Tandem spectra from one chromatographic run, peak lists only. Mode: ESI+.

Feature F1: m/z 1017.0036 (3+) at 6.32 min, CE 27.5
224.5230:3 309.2797:100 310.2846:14 322.1421:4 464.4943:5 853.7238:6 1830.1268:6

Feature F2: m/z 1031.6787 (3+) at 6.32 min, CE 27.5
278.1539:5 309.2795:100 310.2842:12 463.9849:6 519.8897:7 666.0938:7 844.6705:7 1076.1094:10 1989.6427:9 2100.5374:10

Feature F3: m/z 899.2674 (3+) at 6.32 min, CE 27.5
202.1047:4 205.5663:4 309.2797:100 310.2847:13 479.5707:6 1589.7672:7 2052.7705:7 2133.2009:7

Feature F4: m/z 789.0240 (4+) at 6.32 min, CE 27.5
225.5999:8 254.2107:8 309.2798:100 310.2832:20 337.9717:8 509.7683:18 706.1281:11 764.9414:11 869.1046:11 1190.5514:12 1345.6152:14 1721.3242:13

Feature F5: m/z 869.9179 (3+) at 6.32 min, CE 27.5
184.0734:11 283.1758:8 309.2802:100 310.2833:24 424.0736:13 750.1082:11 1049.6949:13 1235.8784:14 1349.4717:13

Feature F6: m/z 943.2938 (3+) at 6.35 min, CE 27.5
239.1490:2 265.2548:2 293.5427:2 309.2798:100 310.2834:19 338.0479:2 376.9041:3 419.2337:3 960.0038:3 2749.9707:4

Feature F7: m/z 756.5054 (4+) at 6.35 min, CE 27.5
309.2797:100 310.2821:16 317.7536:11 370.9947:13 568.4614:14 1116.6425:17 1492.6787:16 1568.1053:20 2001.5992:17 2644.6655:17

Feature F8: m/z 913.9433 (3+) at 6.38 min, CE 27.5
194.3783:2 195.1230:3 202.1660:3 207.8731:2 212.4123:3 243.1216:4 265.5059:2 278.7213:3 309.2798:100 310.2833:14 327.2041:4 346.3882:3 515.1470:3 629.1704:4

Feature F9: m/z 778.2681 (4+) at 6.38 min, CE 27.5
237.0361:11 255.8716:11 270.3204:10 309.2797:100 310.2841:38 328.4660:14 605.1751:15 750.0397:13 958.3627:16 1490.0006:18 1582.3159:16

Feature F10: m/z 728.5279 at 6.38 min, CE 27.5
53.9645:4 86.0971:7 91.9515:14 101.0950:4 127.9291:4 171.0413:4 172.0386:4 184.0741:67 212.8340:5 221.8284:6 728.5317:100

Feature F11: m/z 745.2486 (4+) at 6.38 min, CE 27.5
209.1440:22 214.3155:21 218.2438:18 309.2802:100 433.8267:24 847.3182:30 1313.3644:33

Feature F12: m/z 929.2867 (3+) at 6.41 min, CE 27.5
224.0672:2 271.5636:2 304.3244:3 309.2799:100 310.2837:23 327.2050:5 462.0932:3 960.5419:4 1678.3218:4 2100.5308:4 2199.6973:4 2689.8838:5

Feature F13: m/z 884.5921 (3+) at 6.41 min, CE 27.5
309.2799:100 310.2834:18 372.2440:6 468.9444:7 674.4057:7 903.5045:8 1825.8320:8 2017.2156:9

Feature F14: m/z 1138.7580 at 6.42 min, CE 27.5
91.9539:72 109.0527:28 134.0179:25 149.1491:26 219.1752:47 537.3839:31 563.2285:100 619.2922:47 675.3476:38 731.4104:47 1060.4460:29

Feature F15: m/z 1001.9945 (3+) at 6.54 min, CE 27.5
309.2802:100 310.2822:15 338.5852:8 505.8709:8 601.0034:9 1969.6042:11 2088.0903:15 2664.3569:11

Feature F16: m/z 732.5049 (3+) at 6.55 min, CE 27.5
168.0747:19 184.0735:25 307.2648:45 309.2816:100 310.2835:22 617.1596:22 704.6548:27 1017.6062:26 1130.8931:27 1189.7971:29 1206.5232:25 1236.0042:31 1249.3678:26

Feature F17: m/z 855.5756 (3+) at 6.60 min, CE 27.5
184.0740:22 260.4954:9 309.2797:100 316.7426:12 343.2229:11 409.6833:11 458.9756:11 496.6583:12 892.0791:13 1048.7400:17

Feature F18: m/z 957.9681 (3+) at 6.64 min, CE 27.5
255.0157:5 283.1780:5 290.7565:5 309.2796:100 310.2829:10 380.3248:5 428.4666:4 466.1138:5 574.0391:5 1703.1683:7

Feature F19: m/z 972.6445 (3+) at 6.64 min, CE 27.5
288.4480:7 309.2798:100 310.2851:19 556.9749:8 610.2946:7 818.5533:10 902.1385:11 1681.5219:11 1807.9441:12 2259.1052:12

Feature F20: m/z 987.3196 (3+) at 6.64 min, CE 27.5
309.2795:100 394.6982:10 479.2952:12 587.7283:12 690.1411:14 1591.3234:15

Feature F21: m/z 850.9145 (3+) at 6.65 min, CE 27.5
184.0738:69 208.1926:9 243.5948:9 261.9161:9 283.1720:8 284.4284:7 309.2786:100 667.4697:57 668.4850:11 791.4630:21

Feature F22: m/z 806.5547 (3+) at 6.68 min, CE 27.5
172.2252:3 182.1606:3 184.0739:100 210.5937:3 309.2796:17 310.2821:3 486.1027:4 1102.4015:5 1305.2336:5 2129.8508:5

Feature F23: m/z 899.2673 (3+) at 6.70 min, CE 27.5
193.3336:4 234.1538:5 249.9773:5 276.8201:5 283.1744:6 309.2794:100 310.2841:19 346.2192:5 380.8210:6 419.4840:6 459.0833:6 981.4095:8 1635.0933:8 1700.4413:11 2693.1636:8

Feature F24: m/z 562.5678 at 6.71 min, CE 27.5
91.9525:19 101.0911:5 113.9955:4 281.2959:38 413.0544:5 491.0928:5 509.3228:5 562.5695:100

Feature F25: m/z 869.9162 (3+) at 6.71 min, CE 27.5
272.5282:6 309.2798:100 310.2846:18 325.6598:6 327.2008:8 898.2535:8 1472.2878:9 1820.8719:10 1821.4152:8 2117.6631:9 2147.9617:9

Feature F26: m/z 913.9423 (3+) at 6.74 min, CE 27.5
193.7476:4 309.2796:100 310.2831:17 530.0253:4 785.7075:5 1061.8926:6

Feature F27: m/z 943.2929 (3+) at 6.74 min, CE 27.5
225.5073:5 305.7898:5 309.2798:100 310.2828:14 325.3637:5 439.5509:6 451.8006:5 614.9725:6 968.2277:7 1080.0461:7 2345.6638:10 2528.2571:8

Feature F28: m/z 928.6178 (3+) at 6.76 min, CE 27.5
241.9498:5 309.2795:100 310.2838:17 323.6112:6 415.1939:7 590.8372:7 607.3185:7 683.7418:6 1299.5305:9 1319.1975:7 1881.3932:8 2395.7415:8

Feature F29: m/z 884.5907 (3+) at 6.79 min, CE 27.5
240.8362:5 302.7132:7 309.2795:100 310.2834:17 617.3680:7 985.9617:7 1099.2812:7

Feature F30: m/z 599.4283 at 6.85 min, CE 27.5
50.9603:11 55.9930:10 91.9536:24 128.8467:13 593.0897:14 599.4267:100

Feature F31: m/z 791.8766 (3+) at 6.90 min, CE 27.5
169.0722:3 177.1120:6 184.0734:7 203.8823:3 282.0411:3 309.2797:100 310.2828:18 343.5616:4 573.9103:4

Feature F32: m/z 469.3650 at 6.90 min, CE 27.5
57.9063:9 91.9490:33 91.9552:22 205.7952:10 210.1483:9 469.3692:100

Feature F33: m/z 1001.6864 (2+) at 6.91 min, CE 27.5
215.6666:12 262.9846:13 307.2654:24 309.2799:100 966.5757:21 1109.9011:17 1266.8575:18 1714.1620:20

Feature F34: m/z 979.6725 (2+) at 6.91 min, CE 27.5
157.6513:13 193.7801:13 224.6127:14 307.2640:34 309.2803:100 329.5182:16 388.2756:16 583.5064:19 1943.4692:27

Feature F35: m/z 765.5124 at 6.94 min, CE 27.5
86.0967:32 91.9510:12 146.9822:18 184.0737:4 253.3196:3 256.0174:3 514.4613:100 638.4540:74 638.7291:4 697.5242:16

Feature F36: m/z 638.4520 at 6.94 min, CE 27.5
91.9504:46 115.1272:15 126.0131:14 132.0147:15 146.9825:29 229.8240:15 284.9892:16 514.4624:100 638.4542:20

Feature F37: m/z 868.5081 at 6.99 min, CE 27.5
66.8943:8 86.0968:22 91.9492:36 130.1026:11 146.9823:29 184.0743:16 191.9187:11 257.2159:11 301.2032:12 435.1611:14 617.4562:100 741.4437:31 810.5290:31

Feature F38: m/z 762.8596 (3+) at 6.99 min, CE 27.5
173.0135:4 173.5255:4 177.1126:4 182.4149:4 184.0736:13 201.6942:4 218.5556:4 253.3573:5 255.9492:4 260.4708:5 269.0967:4 309.2799:100 310.2826:14 416.5601:5 452.4707:6 481.2358:18 655.3641:6 929.7872:6

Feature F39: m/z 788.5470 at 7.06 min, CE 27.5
91.9501:19 91.9554:8 148.0043:100 184.0743:23 192.1223:5 309.8586:5 382.9172:4 383.7232:5 502.2590:20 604.7394:6 677.8384:6

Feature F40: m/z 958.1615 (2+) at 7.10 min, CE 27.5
132.2908:9 133.0860:27 307.2623:22 309.2801:100 384.7858:15 483.3389:15 744.6420:20

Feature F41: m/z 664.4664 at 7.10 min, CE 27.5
91.9494:46 91.9546:28 146.9820:20 160.8251:20 193.0660:17 205.0313:20 237.2812:18 350.9796:19 540.4785:100 637.3751:21

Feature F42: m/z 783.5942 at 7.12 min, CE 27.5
71.0422:4 86.0970:12 89.9547:5 91.9497:15 115.9153:5 125.0008:5 184.0740:100 185.0773:26 186.0781:26 540.4795:8

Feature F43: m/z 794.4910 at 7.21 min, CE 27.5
86.0968:44 91.9524:26 96.0687:7 146.9822:100 184.0741:15 521.4565:26 543.4396:69 667.4306:36 699.1678:10 726.4992:17 755.6382:8

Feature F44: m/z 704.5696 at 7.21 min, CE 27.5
86.0967:3 184.0741:100

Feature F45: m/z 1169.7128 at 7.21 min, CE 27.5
91.9320:5 91.9497:18 171.0784:6 252.2691:6 264.2694:100 264.2957:7 268.8962:5 282.2812:11 520.5151:8 616.2126:6 1067.2843:6

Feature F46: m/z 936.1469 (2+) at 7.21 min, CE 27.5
133.0860:33 173.6248:16 229.0896:18 238.3180:21 271.2195:20 307.2635:33 309.2792:100 456.1297:22 1198.6062:27 1403.4008:32 1418.9294:30

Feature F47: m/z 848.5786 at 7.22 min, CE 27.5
69.0381:22 91.9540:62 184.0740:92 309.2804:29 371.6676:29 398.4160:31 525.1877:27 665.5148:100

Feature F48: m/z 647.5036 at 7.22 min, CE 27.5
67.0546:41 79.0544:57 81.0702:72 91.0545:81 91.9486:91 91.9548:79 93.0702:46 95.0858:100 105.0705:55 107.0862:37 119.0861:39 184.0740:74 312.3483:36 330.8264:32 504.9593:38

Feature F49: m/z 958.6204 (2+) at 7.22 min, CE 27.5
133.0859:29 136.1645:6 157.2272:6 166.2435:9 177.1131:10 222.1808:7 309.2793:100 310.2825:11 627.2285:10 723.7941:12 998.5645:11 1403.0964:14 1537.5454:14

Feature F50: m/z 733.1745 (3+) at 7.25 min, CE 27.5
177.1119:4 184.0746:17 186.0783:3 309.2795:100 310.2825:23 312.2362:4 353.6363:3 358.2928:3 359.3168:3 422.7529:3 2172.4534:5

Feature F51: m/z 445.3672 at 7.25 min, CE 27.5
59.0469:22 71.0859:39 91.9509:100 127.9828:27 139.0750:31 201.2440:26 252.9804:28

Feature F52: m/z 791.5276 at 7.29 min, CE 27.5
86.0969:30 91.9484:8 91.9535:10 146.9820:26 309.2846:6 540.4779:100 664.4681:60 723.5441:10

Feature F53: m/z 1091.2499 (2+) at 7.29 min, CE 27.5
170.0224:8 201.9828:7 232.9822:8 247.4975:9 256.0349:8 309.2797:100 310.2829:15 527.6734:12 631.7569:11 761.8069:15 763.0400:12 1502.7120:12

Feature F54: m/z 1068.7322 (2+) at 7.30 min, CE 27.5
150.7776:6 158.7176:6 159.9315:6 170.2861:6 184.0728:10 262.1174:9 263.1558:8 265.6715:7 309.2798:100 310.2828:14 444.3339:8 531.2653:9 788.1327:11 1609.9874:13 1631.3151:14

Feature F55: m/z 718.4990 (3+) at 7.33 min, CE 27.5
154.3014:3 175.0975:3 177.1128:6 184.0744:7 263.6336:3 309.2798:100 310.2838:16 326.1125:4 682.0427:5 1018.9603:5 1691.3834:6 1873.0802:6 1957.6993:7

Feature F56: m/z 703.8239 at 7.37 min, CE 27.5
86.0968:4 89.0601:5 91.9487:4 91.9549:3 184.0741:100 185.0777:19 186.0783:10 309.2806:8

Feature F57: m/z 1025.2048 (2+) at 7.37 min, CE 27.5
309.2805:100 310.2861:18 381.5792:11 383.4302:13 428.3820:12

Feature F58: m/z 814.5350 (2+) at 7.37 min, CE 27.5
128.8340:11 146.9823:22 184.0741:100 195.7813:12 211.2005:12 214.8729:14 221.7870:14 238.9989:15 300.9309:13 478.1530:19 532.6268:17 631.4691:36 652.9813:17 737.0544:20 755.4827:24 959.2067:21 1522.6875:19 1587.4177:23

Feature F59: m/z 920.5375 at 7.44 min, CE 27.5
86.0967:27 89.0601:3 91.9532:4 146.9823:40 466.5652:2 647.5030:7 669.4882:100 793.4830:16 852.5464:8

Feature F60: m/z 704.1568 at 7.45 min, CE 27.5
86.0967:4 184.0741:100 309.2802:3

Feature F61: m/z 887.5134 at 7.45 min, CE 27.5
86.0971:42 88.8888:26 89.0599:33 91.9475:30 91.9525:100 146.9822:80 156.1496:30 191.1987:27 370.2167:33 377.2923:33 577.9084:29 619.4699:88 743.4668:34

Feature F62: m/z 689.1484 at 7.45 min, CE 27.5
59.0611:4 67.0392:5 89.0601:20 91.9510:27 101.9394:5 184.0740:100 309.2802:28 467.8847:6

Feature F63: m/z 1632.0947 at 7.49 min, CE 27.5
124.9473:14 126.8148:13 146.9820:48 156.8524:13 171.1458:14 359.4232:23 613.3408:29 619.4716:84 651.3058:28 669.4885:100 743.4686:34 793.4970:27 953.8333:28

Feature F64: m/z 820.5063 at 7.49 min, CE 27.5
77.0495:3 86.0967:37 91.9518:14 95.0862:2 146.9823:100 184.0742:7 377.2662:3 465.2365:2 547.4743:30 569.4564:92 637.4814:6 693.4489:38 752.5210:29 761.4672:3

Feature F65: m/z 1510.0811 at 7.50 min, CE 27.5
125.0002:2 138.0130:2 145.4491:2 146.9823:3 174.2955:2 184.0740:100 198.0909:3 394.5053:2 428.3260:2 581.0710:3 790.2224:2 933.4714:3

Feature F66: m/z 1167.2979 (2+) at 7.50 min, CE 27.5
363.0765:22 569.4584:100 570.4594:59 619.4760:94 669.4907:68 693.4528:73 743.4700:25 752.5260:86 757.2631:26 802.5338:35 815.1306:25 852.5704:29 1159.3014:29 1519.3529:33 1699.7083:28 1793.4868:28 1833.0930:30

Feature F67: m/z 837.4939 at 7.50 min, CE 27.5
61.9138:9 86.0967:24 91.9519:100 146.9823:62 148.0346:11 266.0197:11 311.9120:14 379.7278:11 509.5400:14 513.8764:11 547.4781:12 569.4534:56 693.4471:33 752.5204:22

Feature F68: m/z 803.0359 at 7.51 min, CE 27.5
67.0545:3 69.0703:2 81.0702:4 86.0968:48 91.0548:2 91.9532:7 95.0860:3 119.0857:3 121.1016:2 146.9823:99 184.0741:12 203.1806:2 311.2591:11 489.2363:5 597.4896:9 619.4716:100 620.4744:17 743.4622:9

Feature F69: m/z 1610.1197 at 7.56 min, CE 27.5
126.1566:12 184.0743:100 185.3500:16 208.6048:15 391.9918:20 1142.4548:27 1230.7030:24 1581.4354:24

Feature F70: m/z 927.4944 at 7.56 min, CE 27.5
91.9491:15 91.9540:12 95.9341:8 167.1151:9 286.9913:100 432.6808:10 558.1337:9 927.5007:10

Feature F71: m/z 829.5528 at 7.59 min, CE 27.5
81.0702:3 85.9836:3 86.0967:39 87.1002:6 91.9517:15 95.0856:3 119.0858:3 146.9823:100 147.9859:7 184.0741:52 201.0518:3 337.2753:5 338.2774:5 624.5065:8 645.4825:10 646.4915:66 770.4836:5

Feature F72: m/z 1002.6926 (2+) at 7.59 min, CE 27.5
177.1123:3 193.3757:3 194.0724:3 208.6311:3 227.2452:4 246.9071:3 246.9355:4 309.2798:100 372.3728:3 453.2144:5 465.0674:4 499.0616:4 1457.4512:5 1466.5802:5 1901.6332:5

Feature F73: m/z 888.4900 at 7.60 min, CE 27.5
65.0873:15 86.0970:38 91.9493:48 91.9546:31 146.9825:100 547.4737:23 569.4570:52 595.4673:19 637.4715:19 679.9589:21 752.5221:31 765.7330:22

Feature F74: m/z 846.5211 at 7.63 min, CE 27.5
67.0548:2 81.0705:3 86.0967:40 91.9490:8 91.9551:3 146.9823:100 184.0745:3 465.2389:4 573.4896:29 595.4718:91 719.3516:2 719.4650:35 778.5394:23

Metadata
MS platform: Thermo Q Exactive Orbitrap
Run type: pooled QC
Sample: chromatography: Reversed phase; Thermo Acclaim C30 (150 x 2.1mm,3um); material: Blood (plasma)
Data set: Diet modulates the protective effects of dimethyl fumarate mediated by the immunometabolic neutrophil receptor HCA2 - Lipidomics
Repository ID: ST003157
